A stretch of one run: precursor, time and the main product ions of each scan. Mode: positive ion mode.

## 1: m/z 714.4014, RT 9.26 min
Large (25-100%): 349.199
Medium (5-25%): 221.118 331.182 332.202 350.210 366.230
Small (0-5%): 313.175 319.232 347.171 368.234

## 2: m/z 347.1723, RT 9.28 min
Large (25-100%): 81.070 109.065 119.085 137.096 149.060 151.076 203.106 221.119 313.179 331.188

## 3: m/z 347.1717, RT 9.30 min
Large (25-100%): 93.070 109.064 135.081 137.061 137.096 151.076 169.088 203.107 221.118 331.191

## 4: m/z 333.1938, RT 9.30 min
Large (25-100%): 93.070 119.088 121.101 183.030
Medium (5-25%): 135.084 157.103 159.118 168.003 177.056 187.112

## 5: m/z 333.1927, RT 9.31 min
Large (25-100%): 93.069 107.084 119.085 121.101 135.080 145.100 159.115 168.006 177.053 183.027

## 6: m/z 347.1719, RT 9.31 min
Large (25-100%): 81.070 109.066 119.085 135.080 137.095 151.078 169.085 197.081 203.106 221.118

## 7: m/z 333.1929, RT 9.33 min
Large (25-100%): 119.085 121.101 135.082 159.080 159.116 177.054 183.028 187.109 211.112 297.188

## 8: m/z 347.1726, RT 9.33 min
Large (25-100%): 81.070 93.070 109.064 119.085 123.080 135.080 137.060 137.094 151.074 197.084

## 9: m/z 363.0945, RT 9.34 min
Large (25-100%): 135.082 153.021
Medium (5-25%): 151.079 175.078 175.110 247.060 275.087 303.091 311.163 329.176

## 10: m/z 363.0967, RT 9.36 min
Large (25-100%): 153.018
Medium (5-25%): 119.084 135.080 151.073 165.093 177.089 219.079 247.053 265.156 303.085

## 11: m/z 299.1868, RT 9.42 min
Large (25-100%): 119.086 135.117 286.048
Medium (5-25%): 69.068 91.055 93.070 105.072 107.084 121.103 161.134

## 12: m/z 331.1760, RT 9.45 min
Large (25-100%): 93.069 107.087 119.085 121.101 135.081 159.115 161.095 165.089 177.091 315.051

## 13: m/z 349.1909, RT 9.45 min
Large (25-100%): 93.071 107.084 119.086 121.101 135.082 137.095 147.081 151.077 165.091
Medium (5-25%): 105.068

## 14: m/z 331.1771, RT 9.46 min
Large (25-100%): 81.069 93.072 109.064 119.086 121.102 131.084 135.081 147.076 165.089 187.111

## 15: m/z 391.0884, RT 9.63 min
Large (25-100%): 153.018 233.038 289.068 376.086
Medium (5-25%): 195.026 261.080 290.071 317.067 375.057 377.084

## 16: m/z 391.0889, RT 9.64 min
Large (25-100%): 153.020 289.072 317.059 361.051 375.069 376.079
Medium (5-25%): 233.042 261.067 330.077 358.071

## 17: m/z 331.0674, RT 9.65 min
Large (25-100%): 91.057 93.071 105.071 119.086 121.101 131.085 135.078 159.115 298.048 316.057

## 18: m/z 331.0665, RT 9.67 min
Large (25-100%): 93.071 119.086 121.102 135.081 316.060
Medium (5-25%): 81.068 107.086 159.118 161.094 317.063

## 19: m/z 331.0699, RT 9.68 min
Large (25-100%): 121.100 135.081 316.058
Medium (5-25%): 69.067 93.068 119.086 159.116 163.076 298.048 317.058

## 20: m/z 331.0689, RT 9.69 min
Large (25-100%): 121.101 316.055
Medium (5-25%): 81.069 93.069 107.088 119.085 135.081 159.117 175.075 317.060

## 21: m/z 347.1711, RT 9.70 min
Large (25-100%): 107.085 119.084 121.102 135.080 163.078 165.092 175.077
Medium (5-25%): 93.070 225.088 227.109

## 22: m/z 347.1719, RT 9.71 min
Large (25-100%): 107.084 119.086 121.103 135.079 163.076 165.090 175.076 332.065
Medium (5-25%): 93.070 313.185

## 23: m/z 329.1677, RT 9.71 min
Large (25-100%): 93.069 135.081 175.076 316.057
Medium (5-25%): 105.069 107.084 119.084 177.089 187.114 295.166

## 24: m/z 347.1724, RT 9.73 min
Large (25-100%): 93.071 95.049 119.085 121.101 135.081 153.087 163.077 165.089 175.075 332.048

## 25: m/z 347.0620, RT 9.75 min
Large (25-100%): 93.069 119.085 121.104 135.079 163.078 165.090 175.078 332.051
Medium (5-25%): 161.098 177.088

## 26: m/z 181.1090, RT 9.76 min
Large (25-100%): 79.054 81.069 91.055 93.071 121.101
Medium (5-25%): 77.040 94.075 105.070 119.087 122.104

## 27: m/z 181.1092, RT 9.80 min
Large (25-100%): 79.054 81.070 93.070 121.101
Medium (5-25%): 77.038 91.055 105.071 107.085 119.085 122.105

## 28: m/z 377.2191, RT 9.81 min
Large (25-100%): 119.084 121.100 159.120 181.123 213.127 253.194 271.204 272.206 299.201 317.212

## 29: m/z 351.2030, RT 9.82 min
Large (25-100%): 93.070 107.086 119.086 121.101 123.117 135.080 137.060
Medium (5-25%): 136.083 151.074 211.110

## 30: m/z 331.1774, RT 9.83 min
Large (25-100%): 91.054 93.069 107.084 119.084 121.100 135.081 137.060 159.116 165.090 187.110

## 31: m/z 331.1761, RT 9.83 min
Large (25-100%): 91.054 93.071 119.085 121.100 135.081 137.059 159.117 165.090 187.110
Medium (5-25%): 163.075

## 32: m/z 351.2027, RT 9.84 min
Large (25-100%): 93.070 121.103 135.080 136.083 137.060
Medium (5-25%): 81.071 107.085 119.087 153.089 159.115

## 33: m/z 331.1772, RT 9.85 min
Large (25-100%): 93.069 105.070 119.085 121.101 135.081 137.061 151.075 159.118
Medium (5-25%): 91.056 211.111

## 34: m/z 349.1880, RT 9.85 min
Large (25-100%): 135.081
Medium (5-25%): 93.070 107.085 119.085 121.101 136.084 137.062 151.077 153.091 227.107

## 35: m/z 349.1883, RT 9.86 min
Large (25-100%): 135.081
Medium (5-25%): 93.070 107.085 119.086 121.101 136.084 137.060 151.076 159.116 227.108

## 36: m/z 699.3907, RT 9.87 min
Large (25-100%): 223.131 269.191 287.200 297.188 313.183 315.194 331.191 333.205
Medium (5-25%): 121.100 349.199

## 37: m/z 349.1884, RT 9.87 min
Large (25-100%): 135.081
Medium (5-25%): 93.070 107.087 119.085 121.101 136.084 137.060 153.090 165.092 227.107

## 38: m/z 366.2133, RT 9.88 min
Large (25-100%): 93.070 121.101 135.080 165.090 313.180
Medium (5-25%): 119.086 153.093 175.113 285.181 314.181

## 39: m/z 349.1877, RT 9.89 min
Large (25-100%): 135.080
Medium (5-25%): 93.069 107.084 119.085 121.101 136.086 137.060 151.076 165.091 227.108

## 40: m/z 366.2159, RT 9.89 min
Large (25-100%): 93.069 121.101 135.080 165.091 313.177
Medium (5-25%): 147.078 177.093 227.105 285.182 331.194

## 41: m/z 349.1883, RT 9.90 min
Large (25-100%): 135.081
Medium (5-25%): 93.070 107.086 119.084 121.100 136.085 151.075 165.092 227.109 313.179

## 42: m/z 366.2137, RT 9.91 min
Large (25-100%): 93.068 121.100 135.080 161.095 165.090 313.180
Medium (5-25%): 105.072 137.096 151.074 177.091

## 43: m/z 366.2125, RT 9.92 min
Large (25-100%): 93.070 119.084 121.102 135.081 137.056 147.078 165.091 177.093 313.180
Medium (5-25%): 331.189

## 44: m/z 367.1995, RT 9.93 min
Large (25-100%): 93.070 119.086 121.102 135.082 137.060 149.095 165.090 313.177
Medium (5-25%): 205.122 229.116

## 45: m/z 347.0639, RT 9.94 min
Large (25-100%): 107.048 119.086 121.101 135.080 165.092
Medium (5-25%): 93.068 107.088 109.064 151.077 313.177

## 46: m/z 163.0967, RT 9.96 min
Large (25-100%): 107.048
Medium (5-25%): 77.040 79.053 81.068 91.053 108.051

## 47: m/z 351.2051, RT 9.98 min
Large (25-100%): 93.070 109.100 119.087 121.101 123.120 137.060 165.090 205.117
Medium (5-25%): 137.098 145.103

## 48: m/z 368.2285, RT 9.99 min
Large (25-100%): 93.070 119.084 121.101 137.060 165.094 205.122 223.132 313.182
Medium (5-25%): 123.117 314.179

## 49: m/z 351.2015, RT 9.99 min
Large (25-100%): 93.069 119.085 121.102 135.078 137.061 205.121 229.121
Medium (5-25%): 123.076 123.115 211.116

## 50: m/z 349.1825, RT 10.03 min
Large (25-100%): 83.048 93.070 107.085 119.085 121.101 135.080 137.058 151.077 163.075 165.090

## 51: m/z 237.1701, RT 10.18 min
Large (25-100%): 111.078 189.128 204.152 219.172
Medium (5-25%): 97.063 105.068 109.101 135.078 135.117 145.101

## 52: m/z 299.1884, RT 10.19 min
Large (25-100%): 119.085 147.116 157.100
Medium (5-25%): 91.053 93.069 105.072 107.084 120.087 145.100 253.188

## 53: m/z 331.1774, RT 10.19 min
Large (25-100%): 93.071 121.102 135.079 159.119 161.095
Medium (5-25%): 81.070 91.056 119.084 151.074 211.113

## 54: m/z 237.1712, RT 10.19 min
Large (25-100%): 111.081 189.127 204.150 219.173
Medium (5-25%): 93.069 105.072 107.083 135.077 147.118 163.109

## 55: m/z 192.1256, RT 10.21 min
Large (25-100%): 91.054 119.049
Medium (5-25%): 65.039 72.044 109.064 120.055 135.041
Small (0-5%): 157.106

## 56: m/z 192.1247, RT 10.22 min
Large (25-100%): 91.055 119.049
Medium (5-25%): 65.038 72.047 109.063 119.102 120.049 130.073
Small (0-5%): 92.058

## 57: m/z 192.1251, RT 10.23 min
Large (25-100%): 91.053 119.051
Medium (5-25%): 72.043 93.068 109.066 120.056
Small (0-5%): 92.067

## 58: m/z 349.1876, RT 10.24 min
Large (25-100%): 93.071 165.091 313.177
Medium (5-25%): 119.084 121.100 135.080 137.097 177.092 245.118 314.178

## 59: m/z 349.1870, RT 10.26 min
Large (25-100%): 93.070 165.091 313.179
Medium (5-25%): 81.069 95.048 121.100 135.081 166.097 177.091 245.121

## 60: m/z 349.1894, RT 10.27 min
Large (25-100%): 93.070 121.102 135.081 165.091 177.090 227.104 313.179
Medium (5-25%): 107.085 119.086 314.181

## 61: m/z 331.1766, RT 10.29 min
Large (25-100%): 81.070 93.071 105.070 119.084 121.100 131.088 135.081 165.092
Medium (5-25%): 95.084 137.098

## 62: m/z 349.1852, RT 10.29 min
Large (25-100%): 93.071 135.081 165.090 177.091 313.177
Medium (5-25%): 95.049 121.102 137.093 227.107 245.119

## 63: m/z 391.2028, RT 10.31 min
Large (25-100%): 135.081 358.071 361.046 376.075 391.200
Medium (5-25%): 227.106 343.055 361.096 375.070 377.090

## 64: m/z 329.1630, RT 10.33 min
Large (25-100%): 135.082
Medium (5-25%): 93.069 105.070 121.102 157.100 159.079 159.116 165.092 173.096 283.165

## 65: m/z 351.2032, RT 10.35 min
Large (25-100%): 81.069 93.069 119.085 121.103 123.118 135.083 165.092
Medium (5-25%): 107.088 109.064 179.109

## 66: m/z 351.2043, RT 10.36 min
Large (25-100%): 93.070 107.083 119.085 121.060 121.100 135.079 137.096 159.114 165.089 297.187

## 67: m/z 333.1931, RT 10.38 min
Large (25-100%): 69.070 93.070 105.070 119.085 121.101 135.080 151.077 161.094 161.132 189.127

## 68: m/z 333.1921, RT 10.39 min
Large (25-100%): 69.070 93.069 105.071 107.086 119.086 121.101 135.080 161.133 165.089 189.127

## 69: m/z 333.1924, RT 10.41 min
Large (25-100%): 93.070 105.070 107.083 119.084 135.080 151.076 153.091 161.133 165.091 189.126

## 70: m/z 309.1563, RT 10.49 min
Large (25-100%): 93.070 105.070 119.087 121.101 151.040 159.117 185.134 195.117 213.127 255.136

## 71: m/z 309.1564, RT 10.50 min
Large (25-100%): 93.070 105.070 119.087 121.101 123.045 133.100 151.037 159.117 213.125 255.139

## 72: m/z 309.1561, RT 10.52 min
Large (25-100%): 93.069 105.070 119.085 121.102 123.044 133.099 151.039 157.101 159.117 213.127

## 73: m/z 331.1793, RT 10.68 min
Large (25-100%): 93.070 105.068 107.087 119.085 121.101
Medium (5-25%): 109.065 135.077 149.095 151.077 177.089

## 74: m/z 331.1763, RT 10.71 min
Large (25-100%): 121.101
Medium (5-25%): 93.070 105.068 107.086 109.066 119.086 125.099 135.077 159.118 199.119

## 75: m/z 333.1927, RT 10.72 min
Large (25-100%): 121.101
Medium (5-25%): 81.070 93.071 99.078 105.072 109.064 119.087 122.104 135.077 207.120

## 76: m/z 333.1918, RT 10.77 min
Large (25-100%): 121.101
Medium (5-25%): 93.069 105.069 119.086 122.105 145.101 151.077
Small (0-5%): 79.054 81.067 135.079

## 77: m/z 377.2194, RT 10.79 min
Large (25-100%): 81.070 119.085 121.101 185.130 213.127 271.205 272.207 299.194 317.211
Medium (5-25%): 159.119

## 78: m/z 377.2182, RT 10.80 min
Large (25-100%): 119.085 121.102 213.127 271.204 272.207 299.199 317.211
Medium (5-25%): 145.102 185.132 253.194

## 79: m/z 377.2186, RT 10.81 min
Large (25-100%): 119.086 121.101 213.126 271.205 299.198 317.212
Medium (5-25%): 145.102 185.132 199.148 253.193

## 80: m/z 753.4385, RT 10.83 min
Large (25-100%): 299.201 317.210 377.233
Medium (5-25%): 119.086 121.100 271.205 281.187 300.204 318.213 359.223

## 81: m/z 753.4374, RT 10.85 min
Large (25-100%): 299.200 317.211 377.231
Medium (5-25%): 119.085 121.101 271.206 300.202 318.215 359.221 378.235

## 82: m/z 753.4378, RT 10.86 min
Large (25-100%): 299.199 317.211 377.231
Medium (5-25%): 119.085 121.101 271.205 300.203 318.214 359.221 378.235

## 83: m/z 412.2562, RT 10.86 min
Large (25-100%): 119.085 121.101 213.127 271.207 299.203 317.210
Medium (5-25%): 159.115 253.190 281.188 300.201

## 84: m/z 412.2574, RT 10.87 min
Large (25-100%): 119.086 121.101 213.128 271.205 299.198 317.210
Medium (5-25%): 159.120 253.197 281.186 300.205

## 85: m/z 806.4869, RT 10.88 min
Large (25-100%): 317.211 377.234
Medium (5-25%): 299.199 300.209 318.213 359.225 378.236
Small (0-5%): 121.100 333.204 360.227

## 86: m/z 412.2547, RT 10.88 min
Large (25-100%): 119.086 121.101 159.119 213.130 271.203 299.201 317.212
Medium (5-25%): 122.106 145.103 253.196

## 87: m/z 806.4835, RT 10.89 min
Large (25-100%): 317.211 377.233
Medium (5-25%): 271.202 299.199 300.202 318.215 359.226 378.237
Small (0-5%): 412.260

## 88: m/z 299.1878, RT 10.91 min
Large (25-100%): 69.068 105.069 119.084 131.085 143.085 145.099 157.099 197.132 215.101 253.197

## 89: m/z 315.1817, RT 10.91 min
Large (25-100%): 81.070 105.070 119.087 121.100 145.100 157.102 159.118 185.138 213.127 271.205

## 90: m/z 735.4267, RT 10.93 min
Large (25-100%): 119.089 271.204 299.200 317.210 377.229
Medium (5-25%): 121.103 159.118 281.189 300.202 318.214

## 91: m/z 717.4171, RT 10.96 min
Large (25-100%): 119.086 299.198
Medium (5-25%): 121.099 231.137 243.136 253.195 281.186 300.206 313.220 333.204

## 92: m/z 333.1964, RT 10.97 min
Large (25-100%): 121.101
Medium (5-25%): 93.070 105.070 119.086 122.104 135.080
Small (0-5%): 91.052 107.088 151.075

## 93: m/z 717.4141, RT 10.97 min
Large (25-100%): 121.100 299.199
Medium (5-25%): 119.087 157.102 243.135 253.195 281.188 300.207 313.216 333.206

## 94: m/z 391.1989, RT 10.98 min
Large (25-100%): 135.080 161.097 376.078
Medium (5-25%): 93.068 133.104 136.081 295.167 358.071 361.056 375.070

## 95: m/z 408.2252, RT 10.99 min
Large (25-100%): 135.080 161.094
Medium (5-25%): 93.072 119.082 173.095 175.119 267.171 277.157 295.172 313.179

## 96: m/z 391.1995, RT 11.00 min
Large (25-100%): 135.082 161.098 376.075
Medium (5-25%): 107.088 121.065 136.086 177.089 267.175 358.065 377.075

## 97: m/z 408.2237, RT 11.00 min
Large (25-100%): 135.080 161.096
Medium (5-25%): 107.088 121.100 133.101 173.096 257.114 267.170 295.166 313.173

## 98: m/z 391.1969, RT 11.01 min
Large (25-100%): 135.079 161.097
Medium (5-25%): 107.086 131.087 136.083 175.110 267.175 358.066 361.057 376.082

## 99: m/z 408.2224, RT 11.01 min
Large (25-100%): 135.080 161.096
Medium (5-25%): 119.085 136.086 162.096 211.112 257.118 267.178 285.180 295.171

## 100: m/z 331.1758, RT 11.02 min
Large (25-100%): 119.086 121.101
Medium (5-25%): 93.070 105.071 133.102 135.079 145.100
Small (0-5%): 91.054 107.086 151.075

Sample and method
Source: Eremophila foliosissima
Acquired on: micrOTOF-Q II
Setting: eremean
Phylogenetic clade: h12
Material: leaf extract
Data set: Plant tribe Myoporeae: 291 species and subspecies
Tags: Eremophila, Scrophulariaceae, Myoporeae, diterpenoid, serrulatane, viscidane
